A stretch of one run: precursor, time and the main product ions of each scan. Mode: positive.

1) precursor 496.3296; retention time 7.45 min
(131.0676, 9) | (133.0851, 12) |
(144.0749, 10) | (171.0593, 11) |
(217.1014, 8) | (225.0707, 7) |
(251.0830, 12) | (316.2952, 7) |
(321.1295, 10) | (346.2177, 11) |
(360.9287, 8) | (392.8044, 7) |
(409.9619, 9) | (414.4096, 8) |
(447.8792, 9) | (461.3119, 11) |
(463.2490, 10) | (475.7801, 8) |
(477.3674, 10) | (493.8349, 9) |
(494.3291, 10) | (496.3306, 100)

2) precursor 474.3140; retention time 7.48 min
(143.0710, 24) | (218.1111, 17) |
(261.1486, 23) | (262.1424, 16) |
(268.1564, 18) | (279.8696, 19) |
(307.1114, 32) | (333.1724, 17) |
(353.2346, 28) | (356.8138, 24) |
(363.1766, 35) | (367.0748, 17) |
(378.1971, 17) | (419.2221, 20) |
(434.8537, 26) | (442.7820, 16) |
(459.3208, 18) | (471.3601, 35) |
(471.4236, 19) | (471.8205, 16) |
(472.3532, 20) | (474.3095, 100)

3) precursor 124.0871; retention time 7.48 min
(107.0604, 17) | (124.0882, 100)

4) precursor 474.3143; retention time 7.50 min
(173.0785, 10) | (175.1392, 9) |
(185.1273, 10) | (225.0563, 9) |
(239.0985, 10) | (251.0422, 16) |
(254.0786, 8) | (286.1497, 14) |
(307.1075, 21) | (308.8977, 12) |
(311.2925, 14) | (323.1558, 8) |
(364.1775, 12) | (394.8084, 9) |
(419.2336, 9) | (421.2476, 9) |
(459.4622, 11) | (471.3078, 15) |
(471.3599, 44) | (472.2766, 8) |
(472.3647, 36) | (474.3159, 100)

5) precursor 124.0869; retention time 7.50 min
(107.0032, 17) | (124.0882, 100)

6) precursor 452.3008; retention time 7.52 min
(191.0852, 6) | (221.1418, 6) |
(254.1603, 9) | (282.0859, 9) |
(297.0795, 7) | (305.1214, 3) |
(329.3084, 9) | (368.8661, 7) |
(377.2703, 8) | (391.3477, 12) |
(397.7731, 10) | (408.2197, 7) |
(419.2201, 6) | (420.2767, 4) |
(429.2844, 8) | (445.2378, 11) |
(449.8256, 13) | (450.3540, 8) |
(452.3024, 100)

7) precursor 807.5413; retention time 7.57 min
(232.1304, 4) | (311.2915, 5) |
(367.3583, 3) | (375.2001, 3) |
(399.2685, 2) | (413.3318, 3) |
(447.3008, 2) | (465.7690, 3) |
(482.2610, 2) | (503.3115, 3) |
(523.2974, 2) | (557.3184, 3) |
(560.8739, 2) | (634.7460, 3) |
(760.2225, 2) | (784.4702, 3) |
(788.4691, 3) | (804.5403, 6) |
(804.6973, 2) | (805.2151, 2) |
(805.9777, 4) | (807.5414, 100)

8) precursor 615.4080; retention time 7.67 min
(89.0644, 2) | (233.1291, 3) |
(613.4281, 100) | (613.7760, 2) |
(615.4088, 55)

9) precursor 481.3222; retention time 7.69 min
(87.0731, 13) | (133.0845, 17) |
(177.1181, 21) | (256.2577, 13) |
(264.7061, 19) | (269.8489, 8) |
(285.2786, 19) | (313.8547, 18) |
(327.1947, 14) | (330.3084, 12) |
(359.9109, 10) | (377.2141, 18) |
(411.3078, 10) | (440.7793, 5) |
(443.3814, 13) | (459.2361, 13) |
(460.1648, 16) | (461.7988, 10) |
(475.8147, 4) | (479.3463, 28) |
(479.6733, 12) | (481.3254, 100)

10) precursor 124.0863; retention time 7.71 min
(123.0931, 47) | (124.0836, 100)

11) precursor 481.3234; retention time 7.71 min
(95.0086, 94) | (97.0993, 65) |
(133.0899, 82) | (139.0023, 44) |
(188.9224, 95) | (193.1437, 74) |
(231.0576, 50) | (309.2668, 74) |
(310.8981, 52) | (311.2120, 56) |
(344.9470, 39) | (349.0060, 50) |
(357.0798, 56) | (361.3707, 74) |
(397.2924, 44) | (435.3515, 44) |
(436.8252, 44) | (449.0648, 44) |
(452.2281, 46) | (455.9531, 100) |
(459.2500, 62) | (479.2514, 99)

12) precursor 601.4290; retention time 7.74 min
(99.0430, 1) | (173.0749, 1) |
(233.1151, 1) | (263.1373, 1) |
(291.1590, 1) | (317.1533, 1) |
(322.8795, 1) | (339.2286, 1) |
(340.2263, 1) | (357.2289, 1) |
(358.2596, 1) | (409.8275, 1) |
(444.7531, 1) | (446.2960, 1) |
(529.3718, 1) | (571.3835, 2) |
(573.3676, 1) | (597.8870, 2) |
(598.3914, 2) | (598.9191, 1) |
(599.4282, 1) | (601.4278, 100)

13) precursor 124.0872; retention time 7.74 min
(111.0286, 17) | (124.0851, 100)

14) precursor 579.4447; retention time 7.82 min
(89.0588, 4) | (177.1090, 5) |
(307.1962, 5) | (311.2953, 100) |
(311.3623, 4) | (311.3859, 3) |
(312.3000, 15) | (323.0823, 3) |
(404.2567, 3) | (417.3650, 5) |
(462.6753, 5) | (503.4369, 3) |
(513.4179, 4) | (525.2871, 3) |
(530.9370, 4) | (544.3929, 3) |
(563.4272, 3) | (564.7083, 5) |
(576.8862, 8) | (577.8647, 3) |
(577.8956, 5) | (579.4385, 11)

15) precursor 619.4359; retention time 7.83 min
(252.1478, 9) | (307.1022, 20) |
(311.3097, 17) | (337.3925, 10) |
(352.1418, 7) | (374.2367, 7) |
(382.9919, 7) | (389.8907, 8) |
(515.3098, 7) | (522.2714, 8) |
(545.3977, 34) | (547.4370, 7) |
(571.6890, 8) | (587.4160, 100) |
(588.4172, 35) | (589.1325, 13) |
(589.4179, 11) | (605.8744, 10) |
(616.4304, 8) | (617.4042, 20) |
(617.4564, 33) | (619.4363, 97)

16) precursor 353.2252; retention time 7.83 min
(113.0800, 18) | (167.0589, 12) |
(211.1041, 18) | (220.0964, 34) |
(222.0089, 7) | (263.0781, 8) |
(278.8918, 10) | (286.9892, 8) |
(308.9042, 11) | (311.2782, 9) |
(311.3132, 12) | (312.2974, 10) |
(330.7279, 7) | (331.1409, 9) |
(331.3031, 16) | (333.1177, 10) |
(334.8647, 13) | (350.8482, 7) |
(351.1334, 9) | (351.2142, 11) |
(351.2841, 14) | (353.2248, 100)

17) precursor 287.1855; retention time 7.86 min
(132.0444, 30) | (137.0126, 32) |
(141.0480, 44) | (153.0439, 37) |
(154.0562, 100) | (207.0524, 25) |
(219.0454, 33) | (235.8915, 14) |
(240.9156, 34) | (248.9516, 33) |
(264.0919, 24) | (265.1704, 25) |
(282.1193, 8) | (285.1984, 29) |
(285.3085, 37)

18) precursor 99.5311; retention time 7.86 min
(88.0223, 75) | (90.5273, 100) |
(97.0289, 23)

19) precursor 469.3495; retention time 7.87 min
(184.9045, 5) | (308.9078, 4) |
(336.2075, 3) | (350.3260, 5) |
(368.0812, 7) | (372.7086, 7) |
(404.8201, 3) | (408.3806, 3) |
(460.1236, 5) | (466.2648, 2) |
(466.8264, 11) | (467.3446, 5) |
(469.3501, 100)

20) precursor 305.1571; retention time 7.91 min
(155.9845, 2) | (192.9124, 6) |
(231.0873, 8) | (305.1541, 100)

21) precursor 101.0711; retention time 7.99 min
(90.5257, 16) | (101.0700, 100)

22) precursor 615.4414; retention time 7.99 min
(136.1086, 8) | (184.8828, 9) |
(265.2560, 6) | (302.1689, 7) |
(320.8109, 7) | (339.8609, 6) |
(353.2339, 9) | (453.3654, 7) |
(462.8253, 8) | (486.7495, 9) |
(490.9357, 6) | (544.6798, 8) |
(559.3980, 8) | (582.8546, 7) |
(583.3696, 7) | (583.4558, 8) |
(599.4905, 7) | (612.0302, 11) |
(612.6945, 11) | (613.3459, 11) |
(613.8170, 6) | (615.4426, 100)

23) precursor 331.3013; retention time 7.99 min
(118.0710, 31) | (313.2875, 30) |
(313.3415, 32) | (314.3048, 16) |
(314.8174, 31) | (331.3036, 100)

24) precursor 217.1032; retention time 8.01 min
(200.9098, 8) | (217.1041, 100)

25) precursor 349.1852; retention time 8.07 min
(98.9854, 12) | (151.0986, 8) |
(158.9706, 13) | (265.0378, 11) |
(313.2821, 7) | (331.3117, 2) |
(332.1956, 11) | (347.1651, 12) |
(349.1813, 100)

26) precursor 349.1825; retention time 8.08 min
(331.3074, 24) | (349.1874, 100)

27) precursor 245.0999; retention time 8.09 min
(156.8864, 11) | (196.9145, 6) |
(212.1402, 12) | (245.0984, 100)

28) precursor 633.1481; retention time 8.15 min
(263.1429, 9) | (267.2502, 8) |
(281.9264, 9) | (339.3192, 9) |
(350.9294, 14) | (358.0495, 9) |
(383.2731, 5) | (390.2101, 11) |
(399.8313, 7) | (450.2304, 14) |
(485.3411, 6) | (525.2867, 13) |
(580.6936, 7) | (601.4192, 6) |
(615.2342, 9) | (619.3944, 19) |
(621.3978, 6) | (624.5677, 4) |
(629.5762, 3) | (630.7141, 4) |
(631.4664, 29) | (633.1565, 100)

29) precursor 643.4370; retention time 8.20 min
(181.1296, 4) | (278.1281, 3) |
(306.1816, 2) | (309.2792, 3) |
(341.0212, 3) | (359.1539, 3) |
(377.1990, 3) | (383.2961, 3) |
(422.2363, 3) | (427.3055, 2) |
(442.3105, 3) | (499.3629, 3) |
(515.2155, 4) | (558.8115, 2) |
(598.7473, 2) | (611.4720, 3) |
(612.4361, 4) | (624.3756, 3) |
(640.4007, 4) | (640.9230, 2) |
(641.4526, 16) | (643.4358, 100)

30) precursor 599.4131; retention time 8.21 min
(175.1564, 4) | (186.9955, 4) |
(242.8582, 3) | (309.2722, 3) |
(315.1301, 4) | (422.8246, 3) |
(425.7800, 4) | (462.7454, 4) |
(472.2867, 5) | (486.7191, 3) |
(504.8849, 4) | (551.2982, 4) |
(556.0215, 3) | (561.4344, 3) |
(579.2074, 4) | (587.9010, 4) |
(590.9824, 4) | (596.4809, 3) |
(597.3528, 3) | (597.4435, 17) |
(597.5619, 3) | (599.4103, 100)

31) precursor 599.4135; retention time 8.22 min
(103.0752, 4) | (137.1299, 6) |
(269.2468, 4) | (277.1127, 5) |
(315.1497, 6) | (330.1685, 4) |
(374.8123, 3) | (379.2849, 4) |
(404.2849, 3) | (413.3166, 4) |
(518.8006, 2) | (539.3672, 5) |
(560.7908, 4) | (561.8664, 7) |
(565.3979, 4) | (581.4454, 6) |
(587.9048, 5) | (596.8223, 10) |
(597.3783, 4) | (597.4337, 23) |
(597.8989, 4) | (599.4108, 100)

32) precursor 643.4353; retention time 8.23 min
(133.0830, 15) | (136.1220, 15) |
(177.1176, 19) | (215.1268, 16) |
(280.0446, 14) | (363.3288, 18) |
(378.1485, 16) | (382.8290, 14) |
(388.2421, 37) | (437.2411, 20) |
(443.3516, 14) | (499.3515, 14) |
(533.3787, 15) | (576.3458, 18) |
(591.3600, 19) | (621.0601, 30) |
(626.7532, 20) | (640.4471, 16) |
(640.9504, 18) | (641.4573, 47) |
(641.9114, 16) | (643.4413, 100)

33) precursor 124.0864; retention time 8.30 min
(123.0924, 13) | (123.9635, 4) |
(124.0340, 8) | (124.0867, 100) |
(124.1592, 3)

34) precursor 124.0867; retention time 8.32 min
(123.0952, 10) | (124.0391, 6) |
(124.0878, 100) | (124.1396, 3)

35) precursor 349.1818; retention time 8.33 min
(151.0997, 15) | (162.9047, 10) |
(231.0413, 20) | (237.1920, 13) |
(308.8814, 11) | (349.1847, 100)

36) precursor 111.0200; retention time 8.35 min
(110.0743, 76) | (111.0936, 100)

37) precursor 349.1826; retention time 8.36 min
(157.0088, 7) | (284.8172, 12) |
(310.8662, 11) | (349.1803, 100)

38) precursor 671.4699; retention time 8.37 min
(155.0681, 4) | (241.1070, 2) |
(300.2625, 3) | (309.2795, 4) |
(367.3360, 2) | (371.2303, 2) |
(397.2917, 2) | (400.7993, 3) |
(417.7708, 2) | (444.2534, 2) |
(485.3443, 2) | (532.3913, 2) |
(547.4172, 2) | (573.4044, 10) |
(574.3972, 4) | (595.3241, 2) |
(607.3900, 3) | (642.4311, 2) |
(657.6961, 2) | (668.4994, 2) |
(669.4531, 3) | (671.4672, 100)

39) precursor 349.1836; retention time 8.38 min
(202.9731, 20) | (346.1294, 5) |
(349.1826, 100)

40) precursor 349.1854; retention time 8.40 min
(140.9028, 11) | (173.1021, 7) |
(193.0716, 6) | (290.8498, 6) |
(295.1901, 4) | (347.1322, 5) |
(347.2596, 8) | (347.2961, 4) |
(349.1832, 100)

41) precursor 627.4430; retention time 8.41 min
(190.9053, 5) | (237.2402, 4) |
(264.1788, 5) | (335.2363, 7) |
(406.7985, 4) | (441.1021, 3) |
(445.2802, 4) | (455.3022, 5) |
(490.9937, 4) | (494.7887, 7) |
(496.7813, 3) | (530.3691, 6) |
(540.4571, 4) | (543.2711, 4) |
(560.5150, 6) | (560.7720, 4) |
(594.6366, 5) | (598.3858, 4) |
(607.2350, 3) | (625.4642, 8) |
(625.8922, 8) | (627.4467, 100)

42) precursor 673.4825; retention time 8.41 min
(107.0835, 5) | (177.1123, 4) |
(182.8960, 5) | (210.1186, 5) |
(274.1377, 5) | (287.1506, 4) |
(309.1541, 4) | (389.1894, 5) |
(394.4312, 4) | (409.7005, 5) |
(444.7271, 4) | (457.2350, 7) |
(531.3772, 17) | (573.3984, 29) |
(574.4037, 9) | (643.4391, 5) |
(665.7732, 4) | (670.8872, 5) |
(671.1275, 6) | (671.1748, 4) |
(671.4687, 29) | (673.4849, 100)

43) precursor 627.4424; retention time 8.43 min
(239.1461, 22) | (283.1734, 11) |
(337.2871, 12) | (342.8425, 28) |
(355.0608, 13) | (361.2080, 14) |
(382.8398, 10) | (404.8213, 11) |
(405.8019, 14) | (487.3524, 12) |
(505.3393, 11) | (529.3698, 100) |
(530.3730, 33) | (534.6742, 10) |
(542.7412, 13) | (562.8313, 24) |
(582.7161, 11) | (598.4510, 11) |
(599.4202, 13) | (611.4426, 11) |
(625.6504, 13) | (627.4423, 100)

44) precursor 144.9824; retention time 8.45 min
(103.9603, 40) | (113.0715, 20) |
(121.9659, 100) | (144.9857, 62)

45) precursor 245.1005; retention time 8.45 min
(124.0859, 93) | (180.1736, 100)

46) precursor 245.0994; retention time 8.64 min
(124.0811, 8) | (187.8967, 6) |
(245.0971, 100)

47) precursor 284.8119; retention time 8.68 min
(148.9654, 54) | (218.9345, 100) |
(222.9018, 62) | (240.9233, 80) |
(261.8947, 43) | (263.8910, 13) |
(281.8951, 52) | (283.2815, 56)

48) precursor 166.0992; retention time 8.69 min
(125.0849, 24) | (166.0985, 100)

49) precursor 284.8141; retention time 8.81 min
(116.9692, 24) | (194.8670, 22) |
(200.9256, 19) | (215.8963, 9) |
(216.9230, 39) | (217.0912, 29) |
(218.9994, 5) | (222.9079, 59) |
(238.8845, 17) | (240.9142, 16) |
(253.8967, 38) | (279.9058, 100) |
(283.1179, 54) | (283.2478, 30)

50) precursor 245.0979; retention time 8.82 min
(164.1157, 16) | (245.1001, 100)

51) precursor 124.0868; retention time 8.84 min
(123.0903, 11) | (124.0371, 1) |
(124.0869, 100) | (124.1271, 2) |
(124.1561, 1)

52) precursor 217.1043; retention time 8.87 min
(80.9501, 9) | (174.0801, 8) |
(200.9223, 13) | (215.1249, 8) |
(217.1046, 100)

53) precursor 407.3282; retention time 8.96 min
(208.9140, 9) | (264.1587, 11) |
(338.1100, 5) | (402.3604, 3) |
(405.3260, 8) | (407.3267, 100)

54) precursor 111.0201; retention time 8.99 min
(92.9522, 100)

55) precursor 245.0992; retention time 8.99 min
(124.0822, 10) | (124.1226, 15) |
(158.9615, 14) | (182.9581, 13) |
(186.1004, 13) | (194.9264, 2) |
(205.1111, 8) | (245.1008, 100)

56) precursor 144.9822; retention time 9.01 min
(113.0678, 5) | (121.9684, 100) |
(131.9612, 18)

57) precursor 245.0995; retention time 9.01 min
(107.9617, 37) | (125.0836, 23) |
(176.0715, 33) | (233.1925, 21) |
(245.0996, 100)

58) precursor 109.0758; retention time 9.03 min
(109.0764, 100) | (109.1049, 15)

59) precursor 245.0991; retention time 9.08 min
(175.9543, 8) | (200.8587, 13) |
(211.1363, 24) | (245.0972, 100)

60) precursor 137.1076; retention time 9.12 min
(136.0728, 20) | (137.1052, 100)

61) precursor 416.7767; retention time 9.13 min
(82.9529, 100) | (190.8989, 69) |
(231.0437, 30) | (248.1023, 63) |
(300.8797, 64) | (301.8795, 20) |
(305.2123, 70) | (380.8516, 42) |
(400.8027, 55) | (415.1994, 55) |
(415.2202, 43)

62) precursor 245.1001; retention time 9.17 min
(90.9797, 14) | (107.9679, 11) |
(124.0780, 5) | (176.0810, 16) |
(186.0957, 13) | (245.0990, 100)

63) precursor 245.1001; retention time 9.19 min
(158.9647, 6) | (176.1311, 5) |
(204.1267, 16) | (217.1526, 25) |
(245.1001, 100)

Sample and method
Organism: Homo sapiens
Mass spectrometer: maXis
Clinical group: healthy
Method: C18 reverse phase, ESI positive, maXis
Material: facial skin swab
Extract: ethanol-water 1:1
Title: Shiseido skin samples
MassIVE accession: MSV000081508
